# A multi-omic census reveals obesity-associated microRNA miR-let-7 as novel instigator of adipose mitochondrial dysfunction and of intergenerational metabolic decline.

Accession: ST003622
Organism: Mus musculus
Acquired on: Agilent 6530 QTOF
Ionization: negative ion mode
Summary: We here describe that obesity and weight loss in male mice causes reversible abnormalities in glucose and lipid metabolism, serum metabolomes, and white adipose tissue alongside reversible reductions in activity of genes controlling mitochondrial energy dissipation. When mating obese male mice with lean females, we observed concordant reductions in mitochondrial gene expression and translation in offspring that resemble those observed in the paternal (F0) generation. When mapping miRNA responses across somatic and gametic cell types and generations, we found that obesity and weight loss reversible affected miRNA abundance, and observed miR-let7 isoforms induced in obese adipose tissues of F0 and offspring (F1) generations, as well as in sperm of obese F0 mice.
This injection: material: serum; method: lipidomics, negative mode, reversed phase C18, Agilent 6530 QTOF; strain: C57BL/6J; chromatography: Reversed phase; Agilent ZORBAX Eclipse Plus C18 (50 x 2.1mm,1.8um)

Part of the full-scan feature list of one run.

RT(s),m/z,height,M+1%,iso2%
341,309.177,1.8e3,-,-
341,776.554,1.4e3,-,-
341,202.036,1.2e3,-,-
341,421.156,1.1e3,-,-
342,798.528,2.1e3,-,-
342,269.092,2.1e3,-,-
342,341.111,1.8e3,-,-
342,859.532,1.3e3,-,-
342,874.596,1.1e3,-,-
342,910.522,3.0e3,63,-
342,992.526,2.2e3,53,-
342,858.539,1.7e3,-,-
342,341.116,1.7e3,-,-
342,545.014,1.7e3,-,-
342,253.141,1.3e3,-,-
343,752.527,2.4e3,-,-
343,101.006,1.4e3,-,-
343,499.170,1.2e3,-,-
343,113.073,1.8e3,-,-
343,887.531,1.3e3,-,-
343,968.523,1.3e3,-,-
343,799.534,1.2e3,-,-
343,647.453,1.2e3,-,-
343,129.057,1.1e3,-,-
344,572.482,1.8e3,39,37
344,934.614,1.4e3,50,-
344,1166.601,1.3e3,76,-
344,782.533,1.3e3,-,-
344,876.611,2.8e3,61,-
344,1090.618,2.4e3,58,31
344,197.052,2.0e3,-,-
344,650.497,1.6e3,45,-
344,288.014,1.5e3,-,-
344,101.060,1.1e3,-,-
345,778.593,2.4e3,45,-
345,788.618,1.7e3,55,-
345,753.530,1.3e3,-,-
345,1084.599,1.8e3,69,-
345,582.509,1.5e3,54,-
346,806.534,2.7e3,-,-
346,929.609,1.7e3,-,-
347,292.033,1.5e3,-,-
347,128.034,1.2e3,-,-
347,221.010,1.1e3,-,-
348,904.626,2.6e3,62,31
348,297.087,1.1e3,-,-
348,653.464,2.6e3,46,-
348,269.094,1.6e3,-,-
348,584.514,1.2e3,-,-
349,653.469,2.5e3,48,-
349,236.973,1.3e3,-,-
349,135.030,1.3e3,-,-
349,807.536,1.1e3,-,-
350,856.588,1.2e3,-,-
351,644.530,2.7e3,41,-
351,155.001,2.2e3,-,-
351,171.134,1.9e3,-,-
351,579.397,1.7e3,-,-
351,449.150,1.2e3,-,-
352,752.596,1.6e3,58,-
352,309.182,1.4e3,-,-
352,365.267,1.1e3,-,-
352,812.615,1.1e3,52,-
352,878.604,1.3e3,-,-
352,156.030,1.1e3,-,-
353,831.545,2.7e3,-,-
353,1678.198,2.3e3,115,67
353,833.605,2.2e3,35,-
353,899.613,2.0e3,-,-
353,212.098,1.6e3,-,-
353,922.587,3.1e3,51,-
353,727.546,1.1e3,-,-
354,975.613,3.0e3,-,-
354,1026.596,2.5e3,-,-
354,155.004,2.5e3,-,-
354,812.625,1.3e3,-,-
354,217.122,2.0e3,-,-
354,814.643,1.2e3,-,-
355,775.549,2.4e3,-,-
355,197.050,2.1e3,-,-
355,203.030,1.6e3,-,-
355,1027.600,1.6e3,-,-
356,511.350,1.8e3,-,-
356,806.581,1.1e3,-,-
356,751.545,3.1e3,-,-
356,1108.601,1.4e3,61,-
356,761.534,1.4e3,-,-
356,886.609,1.2e3,55,-
357,817.636,2.9e3,-,-
357,1114.616,1.7e3,68,-
357,736.529,1.7e3,-,-
357,456.991,1.4e3,-,-
357,292.032,1.4e3,-,-
358,838.639,1.6e3,64,-
358,195.083,1.5e3,-,-
358,779.619,1.2e3,-,-
358,899.632,1.1e3,-,-
359,772.623,3.0e3,59,-
359,918.621,2.3e3,64,-
359,121.033,1.5e3,-,-
